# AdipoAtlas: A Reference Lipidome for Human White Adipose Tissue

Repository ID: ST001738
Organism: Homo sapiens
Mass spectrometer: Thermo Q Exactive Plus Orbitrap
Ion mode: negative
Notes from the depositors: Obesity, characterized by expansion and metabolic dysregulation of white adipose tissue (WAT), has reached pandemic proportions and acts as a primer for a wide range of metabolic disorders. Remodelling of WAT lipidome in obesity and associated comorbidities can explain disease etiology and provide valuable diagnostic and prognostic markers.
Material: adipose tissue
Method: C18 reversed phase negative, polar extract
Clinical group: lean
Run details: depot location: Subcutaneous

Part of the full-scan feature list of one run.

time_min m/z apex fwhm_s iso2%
20.09 115.920 1.4e5 6 -
20.09 987.632 9.3e4 15 -
20.09 102.854 6.7e4 15 -
20.09 628.543 5.6e4 11 -
20.09 1130.627 4.7e4 18 -
20.09 819.631 4.6e4 13 -
20.09 990.708 4.2e4 9 -
20.09 874.665 3.8e4 12 -
20.09 1078.752 3.8e4 16 -
20.12 927.668 2.4e5 15 5
20.12 662.609 1.2e5 10 11
20.12 818.627 9.0e4 16 -
20.12 915.633 8.2e4 14 -
20.12 995.655 7.5e4 17 -
20.12 798.653 7.4e4 14 -
20.12 1055.619 5.6e4 16 -
20.12 909.636 4.7e4 13 -
20.12 857.718 4.7e4 8 -
20.13 1129.623 7.1e4 19 -
20.13 666.594 5.9e4 10 -
20.14 648.593 1.1e5 11 -
20.15 969.713 4.6e4 8 -
20.16 664.588 5.7e5 11 -
20.17 700.528 6.3e4 10 -
20.17 983.620 4.3e4 17 -
20.18 115.920 1.4e5 7 -
20.18 792.612 7.1e4 18 -
20.18 649.597 5.8e4 11 -
20.18 922.659 5.1e4 9 -
20.18 844.643 4.6e4 7 -
20.19 968.710 6.9e4 10 -
20.19 654.559 5.1e4 9 -
20.19 1197.611 3.9e4 20 -
20.20 854.672 3.9e5 10 17
20.20 750.543 8.5e4 10 18
20.28 636.593 2.1e5 11 11
20.28 692.620 1.6e5 11 11
20.33 710.630 6.5e4 14 -
20.34 771.635 9.0e4 15 -
20.34 961.616 5.2e4 15 -
20.36 115.021 8.8e4 35 -
20.38 115.920 1.4e5 6 -
20.38 772.639 5.4e4 9 -
20.39 899.646 8.8e5 17 14
20.39 828.657 5.0e5 10 14
20.39 678.604 1.7e5 9 -
20.39 968.637 1.6e5 19 -
20.39 1035.621 1.3e5 22 -
20.39 860.638 1.0e5 21 -
20.39 821.630 9.8e4 17 30
20.39 726.544 5.9e4 11 -
20.39 674.608 5.3e4 10 -
20.39 772.585 5.1e4 12 -
20.39 711.633 4.2e4 9 -
20.39 1029.604 3.9e4 20 -
20.44 1036.624 7.1e4 22 -
20.44 896.644 6.4e4 10 -
20.45 967.633 3.2e5 20 -
20.45 704.619 6.6e4 10 -
20.45 1103.608 6.6e4 21 -
20.45 889.617 5.8e4 16 -
20.45 861.641 5.2e4 18 -
20.45 640.588 4.7e4 10 -
20.45 1166.777 3.7e4 9 -
20.46 174.952 4.1e4 10 -
20.46 969.640 5.0e4 19 -
20.46 694.635 4.6e4 10 -
20.46 1171.595 4.1e4 12 -
20.49 239.059 4.7e4 9 -
20.51 160.976 1.5e5 35 -
20.52 184.007 1.9e5 240 -
20.52 1092.768 5.8e4 12 -
20.52 834.623 4.5e4 13 -
20.56 112.987 5.6e4 2 -
20.56 1093.772 4.0e4 13 -
20.57 115.920 2.0e5 11 -
20.60 160.976 1.4e5 4 -
20.60 652.588 1.1e5 10 -
20.61 115.920 2.2e5 3 -
20.61 720.631 1.1e5 11 -
20.62 666.596 7.5e5 11 27
20.62 134.866 5.9e5 54 -
20.62 860.694 2.5e5 16 -
20.62 693.614 2.4e5 11 -
20.62 928.681 7.0e4 11 -
20.62 744.555 3.6e4 7 -
20.63 744.612 5.6e4 10 -
20.65 721.635 6.0e4 10 -
20.65 694.617 9.8e4 16 -
20.66 678.604 2.5e5 12 10
20.71 160.976 1.5e5 5 -
20.71 668.575 5.1e4 10 -
20.71 100.905 1.8e5 195 -
20.72 871.690 1.4e5 34 -
20.75 228.963 7.7e4 9 -
20.76 711.558 6.1e4 10 -
20.76 695.619 4.2e4 10 -
20.78 624.593 8.7e4 10 -
20.78 872.694 8.0e4 34 -
20.78 640.580 5.4e5 9 27
